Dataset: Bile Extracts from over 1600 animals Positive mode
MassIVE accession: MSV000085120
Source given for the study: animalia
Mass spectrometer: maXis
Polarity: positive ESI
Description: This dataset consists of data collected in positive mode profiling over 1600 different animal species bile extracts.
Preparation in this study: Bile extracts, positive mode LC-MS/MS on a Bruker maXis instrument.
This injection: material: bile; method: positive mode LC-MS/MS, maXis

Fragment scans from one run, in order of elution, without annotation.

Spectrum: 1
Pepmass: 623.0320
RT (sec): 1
m/z	Relative
125.9939	4
204.9753	3
269.9366	4
287.9479	4
289.9419	7
290.9268	5
291.9348	4
309.9539	4
311.9480	4
329.9583	4
331.9528	13
333.9473	4
349.9660	4
351.9615	8
353.9528	4
373.9624	4
393.9705	22
395.9610	4
411.9781	3
413.9760	16
415.9731	17
455.9877	20
457.9824	6
475.9938	22
476.9951	3
477.9884	40
478.9914	6
540.0062	100
541.0069	12
558.0165	32
559.0237	4
623.0325	94

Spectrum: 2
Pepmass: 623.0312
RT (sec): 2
m/z	Relative
125.9916	4
247.9366	3
269.9388	5
287.9475	5
289.9455	7
290.9268	4
291.9420	4
329.9579	6
331.9516	13
333.9480	5
351.9592	10
353.9574	5
373.9651	5
393.9687	24
395.9679	4
413.9780	17
415.9698	13
416.9590	3
455.9858	21
457.9824	8
475.9947	27
477.9878	41
478.9879	5
496.0032	4
539.8741	3
540.0056	100
541.0088	13
558.0164	36
559.0217	5
623.0328	89

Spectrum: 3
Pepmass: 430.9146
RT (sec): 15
m/z	Relative
98.9230	8
104.1106	52
104.9995	7
112.8980	9
134.0244	9
143.0314	26
158.9682	19
169.9861	25
177.0620	9
178.9557	7
180.8792	11
180.9072	12
185.9580	19
191.0809	17
198.9767	8
199.9863	11
202.8848	9
206.0393	9
208.0606	7
209.9984	8
213.9416	8
214.0087	46
221.0210	100
222.0193	10
227.0004	8
229.9799	13
236.9407	10
236.9958	51
238.9676	8
244.0853	32
245.0889	14
249.9777	12
280.0937	75
296.0674	58
364.1174	49
365.1082	16

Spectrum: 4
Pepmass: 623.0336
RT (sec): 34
m/z	Relative
221.0201	3
247.9337	3
269.9394	4
274.9280	4
280.0909	5
287.9486	4
289.9412	9
290.9261	5
291.9325	4
309.9585	5
329.9598	6
331.9539	16
333.9451	6
351.9591	7
352.9471	4
353.9554	5
371.9601	4
373.9635	6
391.9792	4
393.9669	20
395.9654	5
411.9823	4
413.9787	17
414.9794	3
415.9663	13
416.9649	4
455.9873	25
457.9767	6
475.9943	23
477.9918	42
478.9822	6
540.0052	100
541.0156	12
558.0167	34
623.0318	95

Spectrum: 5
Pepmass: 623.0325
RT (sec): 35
m/z	Relative
221.0202	4
245.9357	3
269.9382	5
280.0952	5
287.9491	6
289.9443	8
290.9305	4
291.9374	4
309.9472	4
329.9602	4
331.9535	11
333.9506	4
351.9608	9
353.9580	5
354.9429	3
371.9549	4
373.9601	4
391.9719	5
393.9734	26
395.9597	4
413.9727	14
415.9710	16
416.9578	4
455.9830	20
457.9872	5
475.9959	21
477.9908	38
478.9804	5
540.0052	100
541.0139	17
558.0193	33
623.0346	99

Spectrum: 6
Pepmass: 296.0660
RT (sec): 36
m/z	Relative
97.0257	5
98.1016	9
104.1091	15
111.0474	10
112.0437	9
113.0274	9
116.0801	6
120.0800	6
128.1111	13
138.0536	8
143.0564	14
144.1080	7
152.0589	11
157.0408	6
161.0642	11
162.0703	6
166.0756	36
167.0634	12
168.1053	8
170.1118	6
198.0668	6
202.1149	7
203.0490	19
210.1116	12
212.1292	30
230.1395	100
231.1449	12
235.0632	7
236.9875	7
241.1237	6
248.1461	7
258.1364	33
259.0707	6
259.1217	9
260.1017	7
276.1426	19

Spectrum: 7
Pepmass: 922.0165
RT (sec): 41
m/z	Relative
104.1063	5
203.0604	5
221.0219	4
226.0553	3
280.0940	20
296.0154	6
296.0410	12
296.0696	10
306.0905	3
338.0492	4
390.9662	3
399.9955	3
446.0518	4
463.1798	3
583.0907	4
611.0709	3
790.0135	5
922.0126	100

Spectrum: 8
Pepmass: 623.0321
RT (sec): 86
m/z	Relative
125.9945	4
204.9756	4
245.9377	3
269.9364	4
287.9475	4
289.9443	6
290.9269	4
291.9392	4
309.9492	3
311.9492	4
329.9555	4
331.9542	12
333.9511	3
349.9641	4
351.9604	10
353.9547	5
373.9629	4
393.9695	24
395.9650	4
413.9763	14
415.9717	12
416.9588	3
455.9873	20
457.9828	6
475.9913	21
477.9874	38
478.9918	5
540.0057	100
541.0095	11
558.0172	37
559.0165	4
623.0314	86

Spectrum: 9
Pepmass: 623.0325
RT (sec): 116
m/z	Relative
125.9937	3
204.9739	4
247.9352	4
269.9355	5
287.9484	4
289.9426	9
290.9278	4
291.9398	5
329.9579	5
331.9541	14
333.9519	5
351.9583	12
352.9424	4
353.9550	5
373.9641	4
393.9703	27
395.9679	5
413.9776	15
415.9729	14
455.9860	18
457.9803	7
475.9936	22
477.9888	39
478.9849	6
540.0058	100
541.0073	13
558.0172	34
559.0257	4
623.0316	88

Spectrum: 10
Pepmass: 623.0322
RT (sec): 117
m/z	Relative
125.9936	4
204.9769	3
269.9378	5
274.9323	3
287.9470	5
289.9425	7
290.9260	5
291.9384	4
329.9591	4
331.9516	13
333.9545	5
349.9609	4
351.9599	9
352.9381	4
353.9559	5
371.9664	4
373.9602	5
391.9758	3
393.9689	24
395.9661	5
411.9778	3
413.9769	14
415.9691	14
416.9587	3
455.9880	20
457.9847	6
475.9933	24
477.9892	39
478.9884	6
540.0063	100
541.0067	13
558.0165	33
559.0128	5
623.0313	90

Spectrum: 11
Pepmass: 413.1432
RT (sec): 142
m/z	Relative
136.0655	100
137.0724	8
141.0935	6
155.0945	5
162.0202	19
162.0427	59
163.0257	5
163.0453	7
165.0682	5
168.1165	7
169.1379	5
177.1065	5
184.0764	37
185.0755	5
194.0945	6
208.0590	5
213.0159	6
214.0771	5
221.0963	6
238.1092	6
281.1025	18
283.1031	6
288.0226	5
339.1214	6
349.0894	9
350.0722	5

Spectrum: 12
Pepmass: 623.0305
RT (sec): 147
m/z	Relative
125.9949	4
269.9352	4
287.9476	4
289.9445	8
290.9261	4
291.9363	4
309.9392	3
311.9487	4
329.9594	5
331.9531	14
333.9518	5
351.9579	11
352.9505	3
353.9533	5
373.9633	4
391.9753	4
393.9709	27
395.9635	4
411.9814	4
413.9781	14
415.9708	16
455.9850	22
457.9838	8
475.9944	24
477.9898	43
478.9883	4
540.0063	99
541.0087	13
558.0153	37
559.0237	4
623.0320	100

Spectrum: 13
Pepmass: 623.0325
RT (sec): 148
m/z	Relative
125.9929	4
269.9353	4
287.9431	5
289.9425	8
290.9283	5
291.9379	5
292.9256	4
331.9557	11
333.9486	5
351.9582	8
353.9522	4
354.9394	4
373.9674	4
393.9709	25
395.9693	3
411.9767	3
413.9768	15
415.9704	14
416.9578	4
455.9864	20
457.9845	7
475.9931	24
477.9890	36
478.9882	5
540.0062	100
541.0115	13
558.0164	34
559.0145	5
602.0251	3
623.0338	93

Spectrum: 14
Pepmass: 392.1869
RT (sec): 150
m/z	Relative
113.0287	4
121.0371	3
121.1037	76
135.1188	12
139.1161	4
140.0781	4
141.0203	9
145.0706	3
145.1015	4
149.0269	6
150.0974	3
163.1097	8
164.0796	3
173.0701	3
179.1124	4
180.1084	3
181.1242	100
182.0874	3
182.1278	15
184.0905	3
194.1185	3
196.1039	3
197.0796	5
197.1207	3
199.1037	4
199.1344	10
203.0904	3
211.1144	3
220.0739	3
243.1329	4
246.0589	3
246.1478	3
258.1100	3
271.0341	3
287.0790	3
301.1187	3

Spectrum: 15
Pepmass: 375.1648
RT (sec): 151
m/z	Relative
97.0702	3
105.0696	3
113.0032	4
113.0378	3
117.0782	3
121.1039	100
122.1078	9
123.0795	2
123.1096	3
135.0563	3
135.1162	6
136.0620	4
139.1164	4
140.0809	3
141.0184	3
162.0984	3
163.1106	8
171.0856	2
181.0467	4
181.0762	3
181.1232	70
182.1275	11
183.1304	2
196.0461	2
197.0956	2
197.1261	3
199.1273	6
200.1304	2
201.0663	3
202.0563	2
216.0967	2
276.1263	2
319.0485	3
319.1320	7
373.1603	2
375.1661	3

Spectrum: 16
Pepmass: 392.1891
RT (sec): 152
m/z	Relative
97.0738	3
105.0711	4
107.0882	10
121.0485	3
121.1035	87
122.1086	14
135.1197	11
136.0825	3
140.9976	3
141.0211	11
145.1011	5
149.0296	7
151.0931	4
152.0705	3
153.1237	3
156.1109	3
159.0804	4
163.1129	11
168.0860	4
168.1184	4
181.1249	100
182.1220	9
185.1116	4
199.1339	9
200.1410	5
216.1239	4
230.1358	4
231.0554	3
240.1352	3
252.0521	3
261.0756	4
300.1067	3
312.0947	4
331.1282	3
343.1699	3
376.2045	3

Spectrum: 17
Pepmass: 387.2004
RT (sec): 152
m/z	Relative
95.0871	4
103.0697	4
105.0714	5
107.0892	5
113.0997	5
119.0881	34
120.0824	4
121.1050	4
123.1090	4
129.1018	4
133.1039	100
134.0920	4
134.1104	5
135.1185	36
136.1238	12
140.0926	3
141.0097	5
147.1200	4
151.1257	3
170.0600	3
175.1507	87
176.1438	8
178.0777	3
179.1138	5
193.1419	7
193.1606	7
197.1208	4
211.1372	5
216.0544	4
227.1440	4
251.1543	5
252.1193	4
258.1128	4
289.1082	3
297.1750	5
327.0840	4

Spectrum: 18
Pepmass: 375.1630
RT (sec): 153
m/z	Relative
105.0715	5
107.0919	5
117.0754	5
121.1023	100
122.1074	21
123.0813	5
136.0591	8
139.1116	7
141.0155	7
163.1169	10
164.1140	8
181.1237	69
197.1094	7
237.1369	6
244.0901	5
251.1069	6
283.1326	6
299.0541	5
302.1431	5
312.8679	6
319.1226	12
337.0066	4
373.1658	5

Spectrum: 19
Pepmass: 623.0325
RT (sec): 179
m/z	Relative
125.9939	4
248.9819	3
269.9352	5
274.9332	4
287.9445	4
289.9460	9
290.9242	5
291.9362	4
311.9422	5
329.9558	5
331.9548	12
333.9510	5
349.9608	4
351.9565	8
352.9442	5
353.9482	4
373.9642	5
391.9719	3
393.9699	23
395.9657	4
411.9829	4
413.9739	13
415.9683	14
455.9865	21
457.9810	7
475.9913	23
477.9895	40
478.9853	5
540.0056	100
541.0107	10
558.0176	38
559.0191	5
602.0217	3
623.0320	89

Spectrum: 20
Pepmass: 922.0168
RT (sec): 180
m/z	Relative
104.1123	2
137.0363	2
147.0610	2
239.0888	2
245.1371	2
271.1213	2
279.0800	2
306.2145	2
317.1165	2
337.1684	2
339.1230	2
359.1624	2
371.1217	2
419.1740	2
421.1594	2
494.2827	2
497.1803	2
515.2456	2
565.9691	2
622.0025	2
624.0350	2
683.2938	2
731.3297	2
789.8942	2
790.0019	2
922.0148	100

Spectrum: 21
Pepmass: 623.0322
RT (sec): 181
m/z	Relative
125.9938	3
204.9741	5
269.9364	5
274.9342	3
287.9489	5
289.9468	7
290.9280	3
291.9424	4
311.9463	5
329.9605	5
331.9529	15
333.9527	4
351.9581	8
352.9483	5
353.9576	5
371.9603	4
373.9616	4
393.9688	24
395.9605	5
411.9839	3
413.9753	15
415.9710	13
455.9871	20
457.9809	6
475.9924	26
477.9889	37
478.9881	5
540.0056	100
541.0075	11
558.0157	33
559.0186	3
623.0314	88

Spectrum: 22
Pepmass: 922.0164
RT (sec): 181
m/z	Relative
151.0802	2
177.0881	2
198.0700	2
267.1665	2
285.0656	4
301.1070	2
302.1462	2
305.1805	2
307.1935	2
423.1287	2
427.1772	2
456.2144	2
461.1095	2
468.1978	2
487.1629	2
521.2309	2
565.2457	2
565.9685	2
613.2647	2
677.9578	2
697.9588	2
745.2135	2
789.9554	3
789.9940	3
790.9865	2
922.0166	100

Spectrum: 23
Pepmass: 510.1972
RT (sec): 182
m/z	Relative
130.0705	9
145.0803	8
161.1089	10
177.0968	8
184.0646	20
185.0598	12
187.0671	9
187.1121	11
205.0969	13
208.0539	10
229.1562	10
231.1256	9
245.1374	9
263.0974	10
274.1028	10
279.2012	9
281.1147	45
282.1246	9
290.1113	10
299.1375	9
301.1129	10
319.1194	8
319.1479	8
332.0764	12
332.1986	11
333.0337	11
351.1292	12
367.1775	9
368.2274	9
375.1346	10
379.1646	9
393.1860	9
393.2138	17
451.1234	11
451.2094	100
508.2292	12

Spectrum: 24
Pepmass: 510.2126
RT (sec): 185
m/z	Relative
161.1013	3
166.1359	3
182.0813	4
184.0768	4
187.1073	3
208.0645	6
243.1173	3
244.1778	3
251.1151	4
255.1127	3
266.1665	3
281.1042	7
305.1477	3
315.1695	3
317.2008	3
322.2630	5
333.2195	4
334.1752	3
335.1831	3
340.2602	18
341.2168	4
341.2706	3
342.1007	3
359.1132	3
384.2541	6
393.2079	9
394.1812	4
394.2071	6
407.1568	3
407.1923	3
451.0804	3
451.2145	100
452.2152	24
453.2307	5
476.2463	3
508.2419	3

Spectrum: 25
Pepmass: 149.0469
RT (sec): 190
m/z	Relative
102.9675	12
104.9807	18
114.9946	12
115.0098	44
118.0652	25
119.0695	22
121.0663	15
123.0771	11
133.0169	100
134.0161	15
134.9782	12

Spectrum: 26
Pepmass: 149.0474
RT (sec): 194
m/z	Relative
104.9860	45
133.0116	100
133.0550	54
134.0173	57

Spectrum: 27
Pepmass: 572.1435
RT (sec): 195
m/z	Relative
103.0427	11
107.0510	23
133.0676	84
137.0646	8
145.0670	7
149.0655	12
162.0732	7
184.0710	9
187.0050	9
198.0444	11
204.1097	8
213.0276	11
215.1378	8
235.1157	19
248.0974	10
249.1315	9
251.0739	6
253.1293	14
263.1095	57
264.1008	12
265.1422	7
266.1062	39
281.1185	100
282.1231	22
287.0656	6
299.1277	74
300.1233	17
333.0756	15
361.0683	67
362.0769	22
363.0689	6
379.0847	83
380.0871	12
397.1799	6
398.1567	11
505.1619	10

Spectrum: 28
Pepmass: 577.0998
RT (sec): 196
m/z	Relative
103.0475	8
160.0491	5
161.0940	5
180.0364	6
181.0397	8
182.0540	5
184.0699	6
198.0422	5
199.0509	6
210.0381	6
235.1046	8
237.1029	4
252.0941	6
253.1229	5
265.1058	7
266.1065	6
267.1208	6
271.0732	6
273.0812	5
281.0927	5
299.1858	4
304.1078	5
321.0531	5
321.1045	100
322.0656	8
322.1166	39
323.1097	7
347.1377	5
380.0894	5
381.0998	5
398.1480	7
400.0996	8
401.0606	39
403.0494	5
497.1561	5
574.2198	5

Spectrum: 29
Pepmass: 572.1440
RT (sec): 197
m/z	Relative
103.0413	12
107.0507	23
133.0663	66
145.0687	12
149.0604	15
150.0611	8
161.0674	10
175.0748	8
180.0348	11
184.0494	9
187.0045	9
198.0375	16
201.1057	10
210.0421	11
213.0193	17
235.1104	27
251.1028	7
253.1209	10
263.1047	45
264.1112	13
266.1128	28
281.1177	100
282.1241	20
299.1268	65
300.1310	15
333.0766	7
361.0660	56
362.0816	25
378.9633	9
379.0845	59
380.0879	15
381.0915	6
393.2185	7
395.1167	8
398.1161	9
398.1488	19

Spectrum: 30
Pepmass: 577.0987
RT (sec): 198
m/z	Relative
103.0423	4
109.0623	4
117.0686	3
118.0896	5
126.0240	6
133.0670	7
157.1262	4
159.1164	4
173.0943	4
188.9990	3
189.1177	3
191.0901	5
207.1301	4
208.0552	6
210.0456	5
227.1082	3
232.1167	4
248.1030	5
255.0986	3
264.1134	4
266.1040	7
267.1114	6
272.1030	4
285.1728	4
313.0681	4
321.0524	14
321.1080	100
322.1146	28
323.0669	5
325.1973	4
352.1256	4
398.1434	6
401.0616	29
402.0741	7
403.0732	6
575.2706	4
